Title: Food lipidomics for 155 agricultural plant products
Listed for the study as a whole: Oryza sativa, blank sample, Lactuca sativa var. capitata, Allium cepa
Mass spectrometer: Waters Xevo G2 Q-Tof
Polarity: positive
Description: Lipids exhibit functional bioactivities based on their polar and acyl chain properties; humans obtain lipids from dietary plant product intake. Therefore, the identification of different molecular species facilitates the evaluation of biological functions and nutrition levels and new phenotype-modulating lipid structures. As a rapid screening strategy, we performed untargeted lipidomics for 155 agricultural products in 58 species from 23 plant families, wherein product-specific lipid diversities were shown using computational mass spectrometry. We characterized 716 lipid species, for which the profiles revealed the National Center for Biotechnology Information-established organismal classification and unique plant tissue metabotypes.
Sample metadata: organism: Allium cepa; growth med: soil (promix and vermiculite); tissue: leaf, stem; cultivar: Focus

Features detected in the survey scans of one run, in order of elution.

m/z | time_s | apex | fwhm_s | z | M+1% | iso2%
843.6670 | 398 | 4.6e2 | 4 | - | - | -
1446.9240 | 398 | 4.4e2 | 1 | - | - | -
749.6084 | 398 | 3.5e2 | 8 | - | - | -
655.6258 | 398 | 1.2e3 | 5 | - | - | -
862.7315 | 398 | 1.1e3 | 5 | - | - | -
190.9585 | 398 | 8.6e2 | 21 | - | - | -
760.5876 | 398 | 4.8e2 | 5 | - | - | -
536.4260 | 398 | 3.3e2 | 4 | - | - | -
715.5258 | 398 | 3.3e2 | 9 | - | - | -
129.1048 | 398 | 3.2e2 | 22 | - | - | -
716.5261 | 398 | 2.8e2 | 4 | - | - | -
633.5892 | 398 | 2.8e2 | 4 | - | - | -
1463.9774 | 398 | 1.4e3 | 13 | - | - | -
747.5960 | 398 | 8.6e2 | 2 | - | - | -
884.7125 | 398 | 8.4e2 | 4 | - | - | -
845.6238 | 398 | 2.9e2 | 2 | - | - | -
1548.1428 | 398 | 2.8e2 | 2 | - | - | -
846.7347 | 398 | 2.7e2 | 3 | - | - | -
844.7464 | 399 | 8.9e2 | 2 | - | - | -
888.7580 | 399 | 5.7e2 | 3 | - | - | -
1059.8046 | 399 | 4.5e2 | 2 | - | - | -
1468.9339 | 399 | 3.2e2 | 6 | - | - | -
929.6198 | 399 | 8.1e2 | 4 | 1 | 49 | -
1058.8267 | 399 | 7.1e2 | 6 | - | - | -
1445.9575 | 399 | 6.3e2 | 3 | 1 | 106 | -
786.6102 | 399 | 5.5e2 | 2 | - | - | -
842.6553 | 399 | 3.3e2 | 3 | - | - | -
907.5306 | 399 | 3.0e2 | 3 | - | - | -
279.1619 | 399 | 3.0e2 | 2 | - | - | -
827.7101 | 399 | 1.3e3 | 3 | 1 | 35 | -
759.5611 | 399 | 1.0e3 | 7 | - | - | -
713.6599 | 399 | 7.5e2 | 2 | - | - | -
828.7097 | 399 | 6.3e2 | 4 | - | - | -
761.5006 | 399 | 5.8e2 | 3 | - | - | -
763.4956 | 399 | 5.2e2 | 3 | - | - | -
169.1364 | 399 | 4.6e2 | 2 | - | - | -
896.5527 | 399 | 4.4e2 | 3 | - | - | -
231.2078 | 399 | 3.7e2 | 2 | - | - | -
924.7063 | 399 | 3.4e2 | 1 | - | - | -
895.5719 | 399 | 3.2e2 | 3 | - | - | -
880.6548 | 399 | 3.0e2 | 2 | - | - | -
1549.1233 | 399 | 2.9e2 | 4 | - | - | -
863.7477 | 399 | 2.8e2 | 3 | - | - | -
783.5787 | 400 | 1.0e3 | 6 | - | - | -
858.7199 | 400 | 4.6e2 | 2 | - | - | -
738.7140 | 400 | 3.6e2 | 2 | - | - | -
886.7466 | 400 | 8.1e2 | 6 | - | - | -
738.6955 | 400 | 7.0e2 | 4 | - | - | -
872.7189 | 400 | 6.0e2 | 3 | 1 | 50 | -
887.7377 | 400 | 4.7e2 | 2 | - | - | -
568.4277 | 400 | 3.9e2 | 1 | - | - | -
898.7275 | 400 | 3.9e2 | 2 | - | - | -
111.0924 | 400 | 3.8e2 | 3 | - | - | -
739.6989 | 401 | 5.4e2 | 2 | - | - | -
756.5676 | 401 | 3.6e2 | 2 | - | - | -
1467.9504 | 401 | 3.3e2 | 4 | - | - | -
845.7386 | 401 | 5.7e2 | 4 | - | - | -
929.7871 | 401 | 3.9e2 | 3 | - | - | -
852.6393 | 401 | 3.0e2 | 5 | - | - | -
928.7559 | 401 | 8.3e2 | 1 | - | - | -
784.5707 | 401 | 6.7e2 | 3 | - | - | -
338.3356 | 401 | 5.3e2 | 4 | - | - | -
887.7632 | 401 | 3.6e2 | 7 | - | - | -
786.5977 | 401 | 3.5e2 | 2 | - | - | -
690.5107 | 401 | 1.1e3 | 5 | - | - | -
871.6874 | 401 | 1.1e3 | 5 | - | - | -
1445.9278 | 401 | 4.4e2 | 2 | - | - | -
973.6398 | 401 | 4.2e2 | 5 | - | - | -
929.7725 | 401 | 3.8e2 | 4 | - | - | -
766.6553 | 401 | 3.2e2 | 3 | - | - | -
553.4398 | 402 | 1.3e3 | 8 | - | - | -
756.5513 | 402 | 5.2e2 | 3 | - | - | -
908.5290 | 402 | 5.0e2 | 2 | - | - | -
982.8310 | 402 | 4.0e2 | 2 | - | - | -
241.2002 | 402 | 3.7e2 | 3 | - | - | -
575.5084 | 402 | 3.6e2 | 2 | - | - | -
700.6648 | 402 | 2.8e2 | 2 | - | - | -
896.6955 | 402 | 2.7e2 | 9 | - | - | -
871.4717 | 402 | 4.2e2 | 2 | - | - | -
383.3287 | 402 | 2.7e2 | 5 | - | - | -
759.5637 | 402 | 8.2e2 | 6 | 1 | 56 | -
604.5790 | 402 | 6.6e2 | 2 | - | - | -
565.5493 | 402 | 5.4e2 | 7 | - | - | -
756.5369 | 402 | 4.7e2 | 3 | - | - | -
413.8009 | 402 | 4.0e2 | 4 | 2 | 51 | -
720.6480 | 403 | 8.9e2 | 5 | 1 | 32 | -
392.2827 | 403 | 3.6e2 | 6 | - | - | -
605.5723 | 403 | 2.6e2 | 3 | - | - | -
700.6409 | 403 | 8.1e2 | 7 | 1 | 42 | -
783.5725 | 403 | 7.2e2 | 3 | - | - | -
632.5785 | 403 | 6.3e2 | 10 | - | - | -
634.5807 | 403 | 6.2e2 | 3 | - | - | -
587.4988 | 403 | 3.1e2 | 2 | - | - | -
749.6180 | 403 | 6.5e2 | 4 | - | - | -
633.5764 | 403 | 6.2e2 | 6 | - | - | -
558.5174 | 404 | 1.4e3 | 6 | - | - | -
553.4314 | 404 | 5.9e2 | 12 | - | - | -
894.5254 | 405 | 7.3e2 | 5 | - | - | -
740.7008 | 405 | 4.5e2 | 9 | - | - | -
716.5305 | 405 | 4.4e2 | 9 | - | - | -
167.0343 | 405 | 3.4e2 | 9 | - | - | -
568.4266 | 405 | 3.3e2 | 5 | - | - | -
601.5200 | 405 | 2.9e2 | 6 | - | - | -
894.5614 | 406 | 1.2e3 | 5 | - | - | -
690.5025 | 406 | 9.5e2 | 7 | - | - | -
559.5262 | 406 | 9.2e2 | 4 | - | - | -
902.9656 | 406 | 6.4e2 | 3 | - | - | -
909.5303 | 406 | 3.4e2 | 10 | - | - | -
845.6911 | 406 | 3.2e2 | 6 | - | - | -
982.8269 | 406 | 6.7e2 | 3 | - | - | -
750.6255 | 406 | 5.7e2 | 11 | 1 | 59 | -
805.5342 | 406 | 5.6e2 | 5 | 1 | 44 | -
907.5041 | 406 | 5.5e2 | 5 | 1 | 86 | -
923.9449 | 406 | 5.4e2 | 4 | - | - | -
872.7200 | 406 | 4.4e2 | 6 | - | - | -
593.4603 | 406 | 3.2e2 | 7 | - | - | -
709.6552 | 406 | 3.1e2 | 6 | - | - | -
864.7281 | 407 | 3.8e2 | 4 | - | - | -
808.5616 | 407 | 3.8e2 | 4 | - | - | -
855.5143 | 407 | 2.8e2 | 6 | - | - | -
672.6062 | 407 | 2.6e2 | 5 | - | - | -
886.7458 | 408 | 8.7e2 | 15 | - | - | -
895.5352 | 408 | 8.2e2 | 7 | - | - | -
907.5199 | 408 | 6.9e2 | 7 | 1 | 69 | -
437.4764 | 408 | 6.0e2 | 7 | - | - | -
552.4280 | 408 | 5.4e2 | 6 | - | - | -
857.5211 | 408 | 4.2e2 | 5 | - | - | -
450.5046 | 408 | 3.1e2 | 4 | - | - | -
580.4664 | 408 | 3.0e2 | 5 | - | - | -
875.7425 | 408 | 2.8e2 | 7 | - | - | -
845.7501 | 408 | 2.8e2 | 8 | - | - | -
614.5469 | 409 | 1.1e3 | 6 | - | - | -
807.5315 | 409 | 5.7e2 | 5 | - | - | -
595.4906 | 409 | 2.9e2 | 8 | - | - | -
905.5073 | 409 | 2.8e2 | 6 | - | - | -
1448.9395 | 410 | 7.6e2 | 5 | 1 | 85 | -
691.5057 | 410 | 4.5e2 | 16 | 1 | 65 | -
780.5588 | 410 | 4.4e2 | 7 | - | - | -
899.7087 | 410 | 3.7e2 | 7 | - | - | -
887.7439 | 411 | 7.0e2 | 7 | - | - | -
690.4886 | 411 | 5.8e2 | 4 | - | - | -
1470.9400 | 411 | 5.0e2 | 4 | - | - | -
632.5681 | 411 | 3.8e2 | 7 | - | - | -
1447.9661 | 412 | 1.1e3 | 7 | - | - | -
1467.9969 | 412 | 1.0e3 | 6 | - | - | -
907.2653 | 412 | 8.7e2 | 5 | - | - | -
759.5486 | 412 | 4.9e2 | 3 | - | - | -
906.2539 | 412 | 8.5e2 | 5 | - | - | -
486.7700 | 412 | 6.9e2 | 4 | - | - | -
909.2634 | 412 | 5.3e2 | 5 | - | - | -
887.7876 | 412 | 4.9e2 | 4 | - | - | -
898.7242 | 413 | 1.5e3 | 8 | - | - | -
886.7604 | 413 | 1.2e3 | 10 | - | - | -
485.7689 | 413 | 9.3e2 | 5 | 2 | 58 | -
535.4382 | 413 | 6.3e2 | 7 | - | - | -
873.6632 | 413 | 6.2e2 | 6 | - | - | -
868.6481 | 413 | 6.2e2 | 5 | - | - | -
756.5446 | 413 | 3.5e2 | 6 | - | - | -
587.5617 | 413 | 2.8e2 | 4 | - | - | -
873.6369 | 414 | 7.1e2 | 7 | - | - | -
688.4923 | 414 | 5.8e2 | 7 | - | - | -
844.6136 | 414 | 4.1e2 | 11 | - | - | -
765.6244 | 414 | 3.4e2 | 5 | - | - | -
842.6579 | 414 | 2.8e2 | 5 | - | - | -
427.3723 | 414 | 2.8e2 | 5 | - | - | -
892.5468 | 414 | 7.3e2 | 4 | - | - | -
279.1617 | 414 | 5.7e2 | 6 | - | - | -
887.6186 | 414 | 3.9e2 | 7 | - | - | -
1063.8716 | 414 | 3.5e2 | 5 | - | - | -
715.5255 | 414 | 3.4e2 | 14 | - | - | -
587.5265 | 414 | 3.3e2 | 6 | - | - | -
782.6515 | 414 | 3.0e2 | 4 | - | - | -
894.5520 | 415 | 1.1e3 | 3 | - | - | -
812.6588 | 415 | 7.9e2 | 7 | 1 | 66 | -
149.9302 | 415 | 7.1e2 | 4 | - | - | -
756.5550 | 415 | 4.7e2 | 4 | - | - | -
129.1020 | 415 | 4.0e2 | 16 | - | - | -
279.1553 | 415 | 3.9e2 | 3 | - | - | -
165.0838 | 415 | 3.7e2 | 2 | - | - | -
338.3517 | 415 | 3.4e2 | 5 | - | - | -
695.4667 | 415 | 4.6e2 | 4 | - | - | -
165.0889 | 415 | 3.8e2 | 5 | - | - | -
1063.8417 | 415 | 3.2e2 | 3 | - | - | -
723.7140 | 415 | 2.8e2 | 4 | - | - | -
867.6503 | 416 | 1.0e3 | 3 | - | - | -
768.6927 | 416 | 7.7e2 | 5 | - | - | -
536.4365 | 416 | 6.9e2 | 5 | - | - | -
1464.0031 | 416 | 5.2e2 | 4 | - | - | -
1008.8336 | 416 | 2.6e2 | 3 | - | - | -
807.6971 | 416 | 1.5e3 | 3 | 1 | 69 | -
899.7361 | 416 | 8.5e2 | 2 | - | - | -
893.5450 | 416 | 1.3e3 | 2 | - | - | -
895.5527 | 416 | 7.1e2 | 4 | - | - | -
1469.9562 | 416 | 6.8e2 | 9 | - | - | -
748.6050 | 416 | 6.7e2 | 2 | - | - | -
338.3387 | 416 | 4.6e2 | 15 | - | - | -
714.4851 | 416 | 4.6e2 | 3 | - | - | -
1053.8846 | 416 | 2.9e2 | 3 | - | - | -
602.5468 | 417 | 9.0e2 | 5 | - | - | -
768.7158 | 417 | 5.6e2 | 3 | - | - | -
